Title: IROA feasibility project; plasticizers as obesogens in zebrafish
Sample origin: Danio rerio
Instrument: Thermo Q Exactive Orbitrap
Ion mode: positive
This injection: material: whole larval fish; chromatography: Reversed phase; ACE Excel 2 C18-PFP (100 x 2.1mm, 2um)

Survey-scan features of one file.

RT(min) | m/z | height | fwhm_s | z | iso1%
0.56 | 120.023 | 4.2e6 | 2 | 1 | 2
0.56 | 158.002 | 4.1e6 | 3 | 1 | 4
0.56 | 143.040 | 1.4e6 | 2 | - | -
0.56 | 130.008 | 3.6e6 | 3 | 1 | 3
0.56 | 106.992 | 4.8e5 | 3 | - | -
0.57 | 102.013 | 8.5e5 | 3 | 1 | 2
0.59 | 128.019 | 4.2e7 | 2 | - | -
0.59 | 83.038 | 3.5e6 | 2 | - | -
0.59 | 156.014 | 1.8e6 | 2 | 1 | 12
0.59 | 102.970 | 1.5e6 | 2 | - | -
0.59 | 105.003 | 1.4e6 | 2 | 1 | 13
0.59 | 100.024 | 9.5e5 | 2 | 1 | 15
0.59 | 241.999 | 8.0e5 | 2 | 1 | 28
0.59 | 216.950 | 6.2e5 | 2 | 1 | 14
0.59 | 184.986 | 5.9e5 | 3 | - | -
0.59 | 132.998 | 4.7e5 | 2 | 1 | 12
0.59 | 167.963 | 4.5e5 | 3 | - | -
0.59 | 90.526 | 4.8e7 | 3 | 1 | 0
0.59 | 110.009 | 3.5e7 | 2 | 1 | 10
0.59 | 82.537 | 2.9e7 | 2 | 1 | 1
0.59 | 125.986 | 2.7e7 | 2 | 1 | 3
0.59 | 151.035 | 2.7e7 | 2 | 1 | 13
0.59 | 79.018 | 1.1e7 | 3 | 1 | 1
0.59 | 143.997 | 7.3e6 | 2 | 1 | 3
0.59 | 130.017 | 6.5e6 | 2 | 1 | 3
0.59 | 81.521 | 5.5e6 | 2 | - | -
0.59 | 129.019 | 5.1e6 | 2 | 1 | 6
0.59 | 70.012 | 4.6e6 | 2 | - | -
0.59 | 84.960 | 4.5e6 | 2 | 1 | 1
0.59 | 83.536 | 4.2e6 | 2 | - | -
0.59 | 167.012 | 3.4e6 | 2 | 1 | 6
0.59 | 91.027 | 3.3e6 | 3 | - | -
0.59 | 102.034 | 2.7e6 | 3 | - | -
0.59 | 122.019 | 2.3e6 | 3 | 1 | 3
0.59 | 94.045 | 2.0e6 | 2 | - | -
0.59 | 149.953 | 1.8e6 | 2 | 1 | 4
0.59 | 86.993 | 1.4e6 | 2 | 1 | 14
0.59 | 73.532 | 1.3e6 | 2 | - | -
0.59 | 145.035 | 1.3e6 | 3 | - | -
0.59 | 132.004 | 1.1e6 | 2 | 1 | 4
0.59 | 82.014 | 1.1e6 | 2 | 1 | 3
0.59 | 190.979 | 9.7e5 | 2 | 1 | 3
0.59 | 150.014 | 9.5e5 | 3 | - | -
0.59 | 171.992 | 7.9e5 | 3 | 1 | 3
0.59 | 79.520 | 5.9e5 | 2 | - | -
0.59 | 239.966 | 5.8e5 | 2 | 1 | 15
0.59 | 214.917 | 5.6e5 | 2 | - | -
0.59 | 99.531 | 1.1e7 | 3 | 1 | 1
0.59 | 88.023 | 4.3e6 | 4 | 1 | 1
0.59 | 146.029 | 2.5e6 | 2 | 1 | 11
0.59 | 169.045 | 1.3e6 | 2 | 1 | 12
0.59 | 91.542 | 1.1e6 | 2 | 1 | 2
0.59 | 153.948 | 6.8e5 | 2 | - | -
0.59 | 91.024 | 5.7e5 | 3 | - | -
0.59 | 136.008 | 5.4e5 | 2 | - | -
0.59 | 162.007 | 4.9e5 | 3 | - | -
0.59 | 174.024 | 4.7e5 | 2 | - | -
0.60 | 100.033 | 7.8e5 | 3 | - | -
0.61 | 89.107 | 1.8e6 | 2 | 1 | 4
0.61 | 72.081 | 8.0e5 | 2 | 1 | 5
0.62 | 140.068 | 8.1e5 | 2 | 1 | 4
0.62 | 133.097 | 7.3e6 | 2 | 1 | 5
0.62 | 116.070 | 2.3e6 | 2 | 1 | 6
0.62 | 115.086 | 8.0e5 | 2 | 1 | 6
0.62 | 201.993 | 4.3e5 | 2 | 1 | 7
0.63 | 147.112 | 2.7e7 | 2 | 1 | 7
0.63 | 130.086 | 4.4e6 | 2 | 1 | 6
0.63 | 155.079 | 5.7e5 | 2 | - | -
0.64 | 169.094 | 1.9e6 | 2 | 1 | 7
0.64 | 191.077 | 9.4e5 | 2 | 1 | 6
0.64 | 82.026 | 9.4e5 | 3 | 1 | 3
0.64 | 207.051 | 7.7e5 | 2 | 1 | 7
0.64 | 90.977 | 5.0e6 | 2 | 1 | 1
0.64 | 242.924 | 4.8e6 | 2 | 1 | 3
0.64 | 226.951 | 2.5e6 | 2 | 1 | 3
0.64 | 158.964 | 2.3e6 | 2 | - | -
0.64 | 156.042 | 1.4e6 | 3 | - | -
0.64 | 310.912 | 7.1e5 | 1 | 1 | 5
0.64 | 185.068 | 6.0e5 | 2 | 1 | 7
0.64 | 462.861 | 5.0e5 | 1 | 1 | 7
0.64 | 378.900 | 4.7e5 | 1 | 1 | 8
0.65 | 122.924 | 1.3e7 | 2 | 1 | 1
0.65 | 258.898 | 4.2e6 | 1 | 1 | 4
0.65 | 106.950 | 3.2e6 | 2 | 1 | 1
0.65 | 190.911 | 3.1e6 | 1 | 1 | 2
0.65 | 274.873 | 3.0e6 | 1 | 1 | 3
0.65 | 174.938 | 2.1e6 | 2 | 1 | 3
0.65 | 206.886 | 1.1e6 | 2 | 1 | 2
0.65 | 326.886 | 8.6e5 | 1 | 1 | 4
0.65 | 394.873 | 7.5e5 | 1 | 1 | 6
0.65 | 410.848 | 5.8e5 | 1 | 1 | 6
0.65 | 342.861 | 5.2e5 | 1 | 1 | 5
0.65 | 478.833 | 4.6e5 | 1 | 1 | 8
0.65 | 290.847 | 6.5e5 | 1 | - | -
0.66 | 216.014 | 2.1e6 | 1 | 1 | 6
0.66 | 200.041 | 1.1e6 | 2 | 1 | 7
0.66 | 178.058 | 4.0e6 | 2 | 1 | 6
0.66 | 194.033 | 3.0e6 | 2 | 1 | 6
0.66 | 168.077 | 1.5e6 | 3 | 1 | 7
0.66 | 231.989 | 1.0e6 | 1 | 1 | 6
0.67 | 225.064 | 1.3e6 | 1 | 1 | 6
0.67 | 213.074 | 2.4e6 | 1 | 1 | 6
0.67 | 209.090 | 2.2e6 | 2 | 1 | 7
0.67 | 239.069 | 8.2e5 | 2 | 1 | 10
0.67 | 158.922 | 5.4e5 | 2 | - | -
0.67 | 197.100 | 5.2e5 | 1 | - | -
0.67 | 164.008 | 5.1e5 | 2 | - | -
0.67 | 142.948 | 4.2e5 | 2 | - | -
0.67 | 161.128 | 6.5e5 | 1 | - | -
0.67 | 128.032 | 6.0e5 | 2 | - | -
0.68 | 156.076 | 9.2e7 | 2 | 1 | 7
0.68 | 175.118 | 4.9e7 | 2 | 1 | 7
0.68 | 142.026 | 4.2e6 | 2 | 1 | 2
0.68 | 110.071 | 3.5e6 | 2 | 1 | 5
0.68 | 120.966 | 1.2e6 | 2 | - | -
0.68 | 157.074 | 8.9e5 | 2 | - | -
0.68 | 114.060 | 7.7e5 | 2 | 1 | 8
0.68 | 106.050 | 2.5e7 | 2 | 1 | 3
0.68 | 76.039 | 4.5e6 | 2 | 1 | 3
0.68 | 285.084 | 1.2e6 | 2 | 1 | 9
0.68 | 177.957 | 1.0e6 | 3 | - | -
0.68 | 204.135 | 9.3e5 | 2 | 1 | 7
0.68 | 195.967 | 7.3e5 | 3 | - | -
0.68 | 187.108 | 6.6e5 | 2 | 1 | 8
0.68 | 176.116 | 5.2e5 | 2 | - | -
0.69 | 133.061 | 9.8e6 | 2 | 1 | 4
0.69 | 83.060 | 1.7e6 | 13 | - | -
0.69 | 119.001 | 5.2e5 | 2 | - | -
0.69 | 88.039 | 1.2e6 | 2 | 1 | 4
0.69 | 231.065 | 4.1e5 | 1 | - | -
0.69 | 98.984 | 1.7e7 | 2 | 1 | 0
0.69 | 196.961 | 1.5e6 | 2 | - | -
0.69 | 148.003 | 1.1e6 | 2 | 1 | 2
0.70 | 126.022 | 1.1e7 | 2 | 1 | 2
0.70 | 116.034 | 1.1e6 | 3 | 1 | 5
0.70 | 163.071 | 1.0e6 | 3 | - | -
0.70 | 134.045 | 1.2e7 | 3 | 1 | 4
0.70 | 173.021 | 7.7e5 | 2 | 1 | 3
0.71 | 184.073 | 8.9e6 | 2 | 1 | 5
0.71 | 169.058 | 1.7e6 | 2 | 1 | 6
0.71 | 189.160 | 1.4e6 | 2 | 1 | 10
0.71 | 101.071 | 6.4e5 | 3 | 1 | 7
0.71 | 261.037 | 4.4e5 | 4 | 1 | 8
0.71 | 186.999 | 4.4e5 | 2 | - | -
0.72 | 147.076 | 1.1e8 | 3 | 1 | 6
0.72 | 130.050 | 3.0e7 | 3 | 1 | 5
0.72 | 90.055 | 1.5e7 | 2 | 1 | 4
0.72 | 120.065 | 2.3e7 | 2 | 1 | 4
0.72 | 132.066 | 1.7e6 | 2 | 1 | 5
0.72 | 157.169 | 1.2e6 | 3 | 1 | 11
0.72 | 74.060 | 6.7e5 | 3 | 1 | 5
0.73 | 198.097 | 1.4e6 | 2 | 1 | 8
0.73 | 139.531 | 1.5e6 | 2 | - | -
0.73 | 203.052 | 1.2e6 | 2 | - | -
0.74 | 102.055 | 2.6e6 | 3 | 1 | 4
0.74 | 84.044 | 1.1e6 | 4 | 1 | 5
0.74 | 148.060 | 9.1e7 | 2 | 1 | 6
0.75 | 170.042 | 9.4e5 | 2 | 1 | 5
0.75 | 177.062 | 5.4e5 | 2 | - | -
0.75 | 258.110 | 1.2e6 | 2 | - | -
0.76 | 166.053 | 3.3e7 | 2 | 1 | 5
0.76 | 120.102 | 3.1e6 | 2 | 1 | 5
0.76 | 159.076 | 1.3e6 | 2 | 1 | 7
0.76 | 176.103 | 4.1e6 | 2 | 1 | 6
0.76 | 188.035 | 1.1e6 | 1 | 1 | 12
0.76 | 149.027 | 6.4e5 | 2 | 1 | 6
0.77 | 118.061 | 1.0e6 | 2 | 1 | 4
0.77 | 115.037 | 5.7e5 | 2 | - | -
0.77 | 104.528 | 5.5e5 | 2 | - | -
0.77 | 365.105 | 4.1e5 | 3 | - | -
0.77 | 95.523 | 4.9e5 | 2 | - | -
0.78 | 360.150 | 6.4e5 | 2 | 1 | 16
0.78 | 211.551 | 5.9e5 | 3 | 2 | 14
0.78 | 235.165 | 6.2e6 | 1 | 1 | 11
0.78 | 156.042 | 8.0e5 | 2 | 1 | 4
0.79 | 257.147 | 7.1e6 | 1 | 1 | 11
0.79 | 140.068 | 3.5e6 | 2 | 1 | 5
0.79 | 104.071 | 1.0e7 | 2 | 1 | 5
0.79 | 87.044 | 8.8e5 | 1 | 1 | 5
0.79 | 86.060 | 6.2e5 | 2 | 1 | 4
0.80 | 118.086 | 1.7e8 | 2 | 1 | 6
0.80 | 159.051 | 1.8e6 | 2 | 1 | 5
0.80 | 70.013 | 5.7e5 | 6 | - | -
0.80 | 128.521 | 5.3e5 | 2 | - | -
0.80 | 119.083 | 5.0e5 | 2 | - | -
0.81 | 221.186 | 1.4e7 | 2 | 1 | 11
0.81 | 104.107 | 7.1e7 | 3 | 1 | 6
0.82 | 191.102 | 5.8e5 | 2 | 1 | 8
0.83 | 116.070 | 6.8e7 | 2 | 1 | 6
0.84 | 272.065 | 1.9e6 | 4 | 2 | 22
0.84 | 70.065 | 8.9e5 | 2 | 1 | 6
0.84 | 138.052 | 4.8e5 | 2 | 1 | 5
0.84 | 522.201 | 4.1e5 | 3 | 1 | 20
0.84 | 127.039 | 5.3e5 | 4 | 1 | 7
0.84 | 97.029 | 4.9e5 | 4 | - | -
0.85 | 145.049 | 4.7e5 | 4 | - | -
0.85 | 527.159 | 4.8e5 | 3 | - | -
0.86 | 147.076 | 6.1e5 | 2 | 1 | 5
0.88 | 249.156 | 1.1e6 | 3 | 1 | 12
0.88 | 162.076 | 1.4e6 | 2 | 1 | 8
0.89 | 132.076 | 2.2e8 | 2 | 1 | 5
0.89 | 135.095 | 1.6e7 | 2 | 1 | 4
0.89 | 263.146 | 3.0e6 | 2 | 1 | 10
0.89 | 133.074 | 2.4e6 | 2 | - | -
0.89 | 141.959 | 2.3e6 | 313 | 1 | 3
0.89 | 154.059 | 1.9e6 | 3 | 1 | 5
0.89 | 285.128 | 8.9e5 | 3 | 1 | 10
0.89 | 70.013 | 6.7e5 | 213 | - | -
0.89 | 90.055 | 7.7e5 | 3 | 1 | 3
0.89 | 116.107 | 5.4e5 | 3 | - | -
0.89 | 136.048 | 4.3e5 | 4 | - | -
0.89 | 79.018 | 2.2e6 | 24 | - | -
0.92 | 114.066 | 1.8e6 | 2 | 1 | 5
0.92 | 196.072 | 4.6e5 | 6 | 1 | 8
0.93 | 102.034 | 4.4e5 | 18 | - | -
0.94 | 162.112 | 5.2e6 | 3 | 1 | 7
0.94 | 155.054 | 5.2e5 | 2 | 1 | 3
0.96 | 138.055 | 7.2e5 | 2 | 1 | 7
0.97 | 282.117 | 5.6e5 | 3 | 1 | 11
1.00 | 203.150 | 1.1e6 | 4 | 1 | 8
1.01 | 144.102 | 5.4e5 | 3 | 1 | 8
1.04 | 157.011 | 1.4e6 | 2 | 1 | 4
1.04 | 125.515 | 1.1e6 | 3 | 1 | 2
1.04 | 154.003 | 4.7e5 | 2 | 2 | 9
1.04 | 116.510 | 1.1e6 | 2 | 1 | 1
1.04 | 89.023 | 6.5e5 | 2 | 1 | 4
1.07 | 198.087 | 3.3e7 | 2 | 1 | 9
1.08 | 205.070 | 2.0e7 | 3 | 1 | 9
1.08 | 187.060 | 2.7e6 | 2 | 1 | 8
1.08 | 83.060 | 1.2e6 | 4 | - | -
1.08 | 157.050 | 5.3e5 | 2 | 1 | 7
1.08 | 160.536 | 2.0e6 | 2 | 2 | 11
1.08 | 220.069 | 1.1e6 | 3 | 1 | 9
1.08 | 224.044 | 6.0e5 | 2 | 2 | 18
1.08 | 172.044 | 5.4e5 | 2 | 2 | 13
1.09 | 151.531 | 2.4e6 | 3 | 2 | 11
1.09 | 163.039 | 8.3e5 | 3 | 2 | 15
1.09 | 227.052 | 4.1e6 | 3 | 1 | 9
1.10 | 118.086 | 6.3e7 | 2 | 1 | 6
1.10 | 72.081 | 4.2e6 | 2 | 1 | 6
1.11 | 140.068 | 1.0e6 | 19 | 1 | 5
1.15 | 157.035 | 2.3e6 | 2 | 1 | 4
1.15 | 109.019 | 6.1e5 | 2 | - | -
1.15 | 80.024 | 5.9e5 | 3 | 1 | 11
1.15 | 179.017 | 5.4e5 | 2 | 1 | 4
1.15 | 177.040 | 4.4e5 | 2 | 1 | 6
1.15 | 97.512 | 4.2e5 | 2 | - | -
1.15 | 79.021 | 2.6e7 | 3 | 1 | 0
1.15 | 101.003 | 6.3e6 | 3 | 1 | 2
1.17 | 106.023 | 4.6e5 | 3 | - | -
1.18 | 79.021 | 7.9e6 | 2 | - | -
1.19 | 174.991 | 8.6e5 | 3 | 1 | 5
1.19 | 115.028 | 2.0e6 | 3 | 1 | 1
1.19 | 103.520 | 1.3e6 | 3 | 1 | 2
1.19 | 119.018 | 1.2e6 | 3 | 1 | 1
1.19 | 193.001 | 4.4e5 | 3 | 1 | 5
1.19 | 128.023 | 4.2e5 | 3 | - | -
1.19 | 188.022 | 4.1e5 | 3 | 1 | 5
1.23 | 165.044 | 2.3e6 | 3 | 2 | 17
1.23 | 142.041 | 9.9e5 | 3 | - | -
1.23 | 146.117 | 2.0e6 | 3 | 1 | 7
1.23 | 102.034 | 5.0e5 | 85 | - | -
1.34 | 113.034 | 1.4e6 | 3 | 1 | 5
1.40 | 137.023 | 1.0e6 | 3 | - | -
1.41 | 176.055 | 5.2e6 | 3 | 1 | 7
1.41 | 134.045 | 1.4e6 | 3 | 1 | 5
1.41 | 158.045 | 1.2e6 | 3 | 1 | 7
1.41 | 198.037 | 9.0e5 | 3 | 1 | 6
1.44 | 129.052 | 5.2e5 | 3 | 1 | 5
1.45 | 152.056 | 8.7e6 | 3 | 1 | 6
1.45 | 174.039 | 1.5e6 | 4 | 1 | 5
1.57 | 244.092 | 1.0e6 | 4 | 1 | 10
1.57 | 112.050 | 7.3e5 | 4 | 1 | 4
1.57 | 123.055 | 3.2e6 | 3 | 1 | 7
1.57 | 169.061 | 4.5e5 | 3 | 1 | 8
1.58 | 165.043 | 5.4e5 | 3 | 2 | 15
1.59 | 210.076 | 7.7e5 | 3 | 1 | 12
1.63 | 97.029 | 4.9e5 | 3 | 1 | 5
1.71 | 349.053 | 1.4e6 | 4 | 1 | 13
1.71 | 137.045 | 4.3e5 | 4 | 1 | 5
1.75 | 130.050 | 4.0e6 | 3 | 1 | 5
1.77 | 169.036 | 9.1e6 | 3 | 1 | 6
1.83 | 134.035 | 5.3e6 | 4 | - | -
1.83 | 221.036 | 4.3e6 | 3 | 1 | 0
1.83 | 216.081 | 4.2e6 | 4 | 1 | 0
1.83 | 152.046 | 2.7e6 | 4 | - | -
1.83 | 157.528 | 2.0e6 | 3 | 1 | 2
1.83 | 181.043 | 1.8e6 | 4 | - | -
1.83 | 199.054 | 1.2e6 | 4 | - | -
1.83 | 218.028 | 1.1e6 | 3 | 1 | 4
1.83 | 163.033 | 9.1e5 | 4 | - | -
1.83 | 145.023 | 8.7e5 | 3 | - | -
1.84 | 148.523 | 3.2e6 | 4 | 1 | 1
1.84 | 160.031 | 6.8e5 | 4 | - | -
1.85 | 244.129 | 5.0e5 | 6 | - | -
1.96 | 159.027 | 3.5e6 | 5 | 1 | 6
1.96 | 182.104 | 4.7e5 | 4 | - | -
1.97 | 137.045 | 2.7e7 | 3 | 1 | 5
1.97 | 295.066 | 1.6e6 | 4 | 1 | 11
1.98 | 152.070 | 4.9e5 | 4 | 1 | 8
2.20 | 132.102 | 4.6e7 | 4 | 1 | 7
2.20 | 86.096 | 3.7e6 | 4 | 1 | 6
2.23 | 105.037 | 9.4e5 | 4 | - | -
2.42 | 153.041 | 1.7e6 | 4 | 1 | 5
2.48 | 96.159 | 8.2e5 | 4 | 1 | 5
2.48 | 142.164 | 1.7e7 | 4 | 1 | 6
2.48 | 141.158 | 2.0e6 | 4 | - | -
2.51 | 83.060 | 7.4e5 | 6 | - | -
2.52 | 132.102 | 6.3e7 | 4 | 1 | 7
2.52 | 154.083 | 4.8e5 | 4 | 1 | 6
2.52 | 138.122 | 3.2e7 | 4 | 1 | 0
2.52 | 86.097 | 4.3e6 | 4 | 1 | 6
2.52 | 125.986 | 2.8e6 | 371 | - | -
2.52 | 91.113 | 2.4e6 | 4 | - | -
2.52 | 137.118 | 8.1e5 | 4 | - | -
2.74 | 245.076 | 4.4e5 | 4 | 1 | 10
2.75 | 113.034 | 1.2e6 | 4 | 1 | 4
2.88 | 139.050 | 6.9e5 | 4 | 1 | 6
3.02 | 116.107 | 1.1e6 | 6 | 1 | 7
3.07 | 182.067 | 7.8e5 | 4 | 1 | 6
3.19 | 322.077 | 1.9e6 | 5 | - | -
3.19 | 189.521 | 6.6e5 | 5 | 2 | 13
3.19 | 201.028 | 4.9e5 | 5 | 2 | 16
3.38 | 136.076 | 1.0e6 | 5 | 1 | 9
3.38 | 171.075 | 9.3e5 | 5 | 1 | 3
3.39 | 182.081 | 1.7e7 | 5 | 1 | 10
3.39 | 188.101 | 1.1e7 | 5 | 1 | 3
3.39 | 165.054 | 1.7e6 | 5 | 1 | 9
3.39 | 139.982 | 1.0e6 | 312 | - | -
3.39 | 142.096 | 5.3e5 | 5 | 1 | 2
3.47 | 260.072 | 4.6e5 | 6 | 2 | 25
3.56 | 180.051 | 1.4e6 | 5 | - | -
3.80 | 159.044 | 4.3e5 | 6 | - | -
3.80 | 136.041 | 4.3e5 | 6 | - | -
3.82 | 204.134 | 6.2e5 | 6 | 1 | 9
4.03 | 204.134 | 4.5e5 | 6 | 1 | 9
4.48 | 159.969 | 1.3e6 | 304 | - | -
4.51 | 88.023 | 2.2e6 | 308 | - | -
4.51 | 102.034 | 4.3e5 | 86 | - | -
4.65 | 143.996 | 1.3e6 | 299 | - | -
4.83 | 204.122 | 1.2e6 | 9 | - | -
4.85 | 84.960 | 8.3e5 | 254 | - | -
5.00 | 102.970 | 5.4e5 | 217 | - | -
5.30 | 164.531 | 4.9e5 | 7 | 1 | 2
5.31 | 254.089 | 1.5e6 | 7 | - | -
5.31 | 176.040 | 7.2e5 | 7 | 2 | 12
5.70 | 182.985 | 1.3e6 | 336 | - | -
6.07 | 90.055 | 5.0e5 | 57 | 1 | 4
6.08 | 269.087 | 9.3e6 | 3 | 1 | 11
6.09 | 137.045 | 2.1e7 | 3 | 1 | 5
6.09 | 83.061 | 1.2e6 | 3 | 1 | 6
6.09 | 559.151 | 7.4e5 | 2 | 1 | 25
6.10 | 291.069 | 1.4e6 | 4 | 1 | 12
6.23 | 284.098 | 2.8e6 | 2 | 1 | 10
6.23 | 152.056 | 1.1e6 | 2 | 1 | 6
6.23 | 156.138 | 5.7e5 | 3 | 1 | 11
6.24 | 140.068 | 8.5e5 | 77 | - | -
6.24 | 82.537 | 5.3e5 | 31 | - | -
6.26 | 158.961 | 8.9e5 | 235 | 1 | 3
6.26 | 83.060 | 2.8e6 | 4 | 1 | 6
6.27 | 166.086 | 7.5e7 | 3 | 1 | 10
6.27 | 172.106 | 4.0e7 | 3 | 1 | 3
6.27 | 120.081 | 1.2e7 | 3 | 1 | 9
6.27 | 126.101 | 5.2e6 | 3 | 1 | 2
6.27 | 171.102 | 1.5e6 | 3 | - | -
6.27 | 188.068 | 7.0e5 | 2 | 1 | 10
6.27 | 149.059 | 5.4e5 | 3 | - | -
6.27 | 102.128 | 4.4e5 | 15 | 1 | 9
6.28 | 162.998 | 6.6e5 | 116 | - | -
6.43 | 252.075 | 8.9e5 | 2 | 2 | 22
6.61 | 119.049 | 5.4e5 | 2 | - | -
6.62 | 220.118 | 1.1e6 | 2 | 1 | 9
6.62 | 139.073 | 1.1e6 | 2 | 1 | 6
6.62 | 99.080 | 5.6e5 | 3 | 1 | 8
6.65 | 240.179 | 4.6e5 | 2 | 1 | 12
6.65 | 217.104 | 1.9e6 | 2 | 1 | 9
6.65 | 195.122 | 1.5e6 | 2 | 1 | 8
6.65 | 194.118 | 8.6e5 | 17 | - | -
6.67 | 98.512 | 1.7e6 | 243 | - | -
6.71 | 244.128 | 1.2e6 | 2 | - | -
6.71 | 236.110 | 5.8e5 | 2 | 1 | 16
6.71 | 218.138 | 7.8e5 | 2 | 1 | 11
6.73 | 82.537 | 5.5e5 | 225 | - | -
6.77 | 244.129 | 1.3e6 | 2 | 1 | 1
6.77 | 236.110 | 6.0e5 | 2 | 1 | 16
6.82 | 135.102 | 4.4e5 | 2 | 1 | 6
6.82 | 157.083 | 4.3e5 | 2 | 1 | 6
6.84 | 138.091 | 7.1e5 | 2 | 1 | 8
6.88 | 122.097 | 9.2e5 | 4 | 1 | 9
6.88 | 274.140 | 6.5e5 | 3 | 1 | 2
6.90 | 111.044 | 4.2e5 | 2 | 1 | 5
6.93 | 236.077 | 8.3e5 | 2 | - | -
6.95 | 260.075 | 6.4e5 | 2 | 1 | 10
6.95 | 238.092 | 2.4e6 | 2 | 1 | 10
7.00 | 236.077 | 1.0e6 | 2 | 1 | 9
7.07 | 239.148 | 5.3e5 | 2 | 1 | 10
7.07 | 261.131 | 4.1e5 | 2 | 1 | 11
7.08 | 114.091 | 2.1e6 | 3 | 1 | 8
7.17 | 261.143 | 7.0e5 | 2 | 1 | 12
7.31 | 338.144 | 6.5e5 | 2 | 2 | 30
